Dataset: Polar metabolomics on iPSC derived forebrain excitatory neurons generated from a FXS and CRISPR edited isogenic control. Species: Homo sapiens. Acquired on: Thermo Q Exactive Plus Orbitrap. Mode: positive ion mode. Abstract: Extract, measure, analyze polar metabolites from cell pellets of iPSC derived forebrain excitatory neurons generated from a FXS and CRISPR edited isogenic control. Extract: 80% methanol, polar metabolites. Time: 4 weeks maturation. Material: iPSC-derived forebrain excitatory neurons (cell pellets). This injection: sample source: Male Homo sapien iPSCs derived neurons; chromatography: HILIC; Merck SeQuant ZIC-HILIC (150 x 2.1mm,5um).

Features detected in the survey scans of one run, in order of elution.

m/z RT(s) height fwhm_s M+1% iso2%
625.519 111 4.6e5 7 45 -
887.563 111 4.6e5 7 74 -
902.574 111 2.7e5 7 44 -
810.528 111 2.2e5 6 - -
736.542 111 2.2e5 7 - -
890.588 111 2.2e5 7 - -
862.558 111 2.0e5 7 - -
655.566 111 1.9e5 6 - -
599.503 111 1.8e5 7 - -
836.544 111 1.6e5 7 57 -
864.573 111 1.5e5 6 - -
776.558 111 1.4e5 7 - -
866.589 111 1.3e5 7 - -
786.528 111 1.3e5 9 - -
860.542 111 1.3e5 7 - -
605.550 111 1.1e5 6 - -
886.556 111 1.1e5 6 - -
90.282 111 1.0e5 6 - -
885.548 111 1.0e5 6 - -
192.175 111 9.4e4 6 - -
653.550 111 9.1e4 6 - -
475.297 111 9.0e4 7 - -
778.574 112 4.8e5 9 49 -
762.529 112 4.6e5 7 36 33
219.174 112 3.9e5 7 - -
801.552 112 3.6e5 7 69 -
532.355 112 3.3e5 10 31 -
487.297 112 2.7e5 9 28 -
564.535 112 2.3e5 7 - -
662.571 112 2.2e5 6 38 -
84.284 112 2.0e5 13 - -
546.524 112 1.8e5 6 - -
818.567 112 1.6e5 9 - -
563.467 112 1.2e5 7 - -
601.519 112 1.0e5 6 - -
540.426 112 8.6e4 6 - -
364.342 112 7.1e4 7 - -
740.522 114 4.6e5 9 35 -
430.380 114 4.0e5 9 43 -
537.535 114 3.9e5 7 36 -
780.589 114 3.3e5 14 70 -
87.399 114 3.1e5 6 - -
654.332 114 2.7e5 10 60 -
742.537 114 2.4e5 11 58 -
531.441 114 2.3e5 10 - -
549.451 114 2.2e5 9 - -
716.522 114 2.2e5 19 - -
493.389 114 2.1e5 7 - -
565.567 114 1.9e5 7 - -
419.315 114 1.8e5 9 - -
858.600 114 1.7e5 6 - -
85.394 114 1.6e5 10 - -
532.441 114 1.4e5 9 - -
637.305 114 1.4e5 9 - -
702.213 114 1.3e5 7 126 -
862.631 114 1.2e5 7 - -
447.346 114 1.2e5 9 - -
73.828 114 1.1e5 6 - -
75.609 114 1.1e5 6 - -
820.582 114 9.6e4 6 - -
416.267 114 6.1e4 6 - -
269.226 115 3.5e5 16 - -
832.584 115 3.4e5 11 55 -
86.952 115 3.3e5 13 - -
742.574 115 2.9e5 14 54 -
429.372 115 2.7e5 10 - -
81.506 115 2.6e5 6 - -
78.504 115 2.5e5 6 - -
431.178 115 2.3e5 13 - -
860.616 115 2.2e5 10 53 -
89.842 115 2.1e5 13 - -
87.511 115 1.7e5 10 - -
628.195 115 1.6e5 10 - -
792.591 115 1.0e5 6 - -
690.506 115 9.6e4 6 - -
777.234 115 5.7e4 6 - -
774.599 116 3.6e5 18 44 -
384.772 116 2.1e5 14 59 -
87.176 116 2.0e5 13 - -
87.063 116 1.5e5 9 - -
371.101 116 1.2e5 9 - -
89.954 116 1.1e5 7 - -
554.176 116 1.0e5 6 - -
87.287 116 1.0e5 7 - -
86.950 116 8.2e4 7 - -
430.243 118 3.5e5 10 - -
81.506 118 3.2e5 10 - -
466.175 118 3.2e5 10 - -
81.730 118 3.0e5 11 - -
744.589 118 3.0e5 14 48 -
798.598 118 2.8e5 21 51 -
125.000 118 2.7e5 18 - -
84.397 118 2.4e5 16 - -
728.558 118 2.4e5 16 - -
794.605 118 2.2e5 13 50 -
766.573 118 2.0e5 14 - -
556.442 118 1.9e5 9 - -
399.250 118 1.8e5 10 - -
718.573 118 1.8e5 14 - -
81.393 118 1.7e5 11 - -
512.416 118 1.7e5 9 - -
468.389 118 1.6e5 9 - -
81.170 118 1.6e5 13 - -
87.624 118 1.6e5 24 - -
424.363 118 1.5e5 10 - -
452.394 118 1.5e5 10 - -
380.337 118 1.4e5 10 - -
386.196 118 1.4e5 9 - -
496.421 118 1.2e5 11 - -
78.615 118 1.2e5 10 - -
378.212 119 4.4e5 11 - -
678.506 119 4.2e5 14 31 -
720.552 119 3.4e5 16 39 -
421.317 119 3.3e5 13 - -
338.341 119 3.3e5 11 - -
336.228 119 3.0e5 10 - -
256.850 119 2.9e5 9 45 -
279.232 119 1.9e5 10 - -
576.410 119 1.6e5 10 - -
341.175 119 1.6e5 7 - -
540.447 119 1.5e5 6 - -
415.211 121 4.7e5 10 - -
249.112 121 4.0e5 13 - -
227.128 121 3.7e5 24 - -
84.508 121 3.4e5 9 - -
396.332 121 3.1e5 13 - -
295.226 121 3.1e5 11 - -
293.191 121 2.7e5 10 - -
335.279 121 2.6e5 10 - -
702.506 121 2.6e5 11 49 -
221.117 121 2.4e5 13 - -
371.197 121 2.3e5 9 - -
346.222 121 2.3e5 11 - -
352.321 121 1.8e5 7 - -
416.227 121 1.8e5 10 - -
325.201 121 1.8e5 13 - -
357.169 121 1.7e5 9 - -
558.319 121 1.5e5 6 - -
452.249 121 1.4e5 9 - -
151.148 121 1.4e5 23 - -
386.254 121 1.4e5 7 - -
281.247 121 1.2e5 6 - -
313.201 121 1.1e5 7 - -
291.253 122 3.7e5 11 - -
362.217 122 3.5e5 10 - -
119.086 122 3.4e5 24 - -
358.222 122 3.2e5 10 - -
297.242 122 2.8e5 10 - -
392.227 122 2.7e5 10 - -
93.070 122 2.7e5 14 - -
448.232 122 2.7e5 20 - -
413.176 122 2.6e5 7 - -
271.154 122 2.5e5 14 - -
385.346 122 2.4e5 7 - -
449.347 122 2.3e5 7 - -
129.055 122 2.2e5 20 - -
111.044 122 2.1e5 23 - -
364.233 122 2.1e5 19 - -
427.305 122 2.1e5 9 - -
352.306 122 2.1e5 11 - -
308.279 122 2.1e5 9 - -
235.133 122 2.0e5 9 - -
145.101 122 1.8e5 27 - -
344.243 122 1.8e5 11 - -
133.101 122 1.8e5 27 - -
281.211 122 1.7e5 6 - -
283.190 122 1.6e5 17 - -
95.050 122 1.6e5 10 - -
235.169 122 1.6e5 9 - -
383.331 122 1.6e5 14 - -
530.289 122 1.6e5 9 - -
239.164 122 1.5e5 20 - -
327.217 122 1.5e5 10 - -
293.211 122 1.5e5 6 - -
709.547 122 1.5e5 10 - -
304.175 122 1.4e5 26 - -
400.269 122 1.3e5 9 - -
353.232 122 1.3e5 10 - -
796.619 122 1.2e5 14 - -
304.212 122 1.2e5 11 - -
137.132 122 1.2e5 9 - -
175.148 122 1.2e5 17 - -
83.086 122 1.0e5 11 - -
336.201 124 3.9e5 21 - -
147.065 124 3.9e5 10 - -
99.044 124 3.4e5 21 - -
460.269 124 3.2e5 13 - -
132.081 124 3.1e5 16 - -
253.180 124 3.0e5 10 - -
125.096 124 2.9e5 20 - -
309.148 124 2.7e5 11 - -
153.091 124 2.6e5 20 - -
332.206 124 2.6e5 13 - -
717.590 124 2.6e5 17 - -
251.164 124 2.6e5 17 - -
311.185 124 2.5e5 17 - -
237.185 124 2.2e5 17 - -
302.196 124 2.2e5 11 - -
729.590 124 2.2e5 18 - -
209.153 124 2.1e5 27 - -
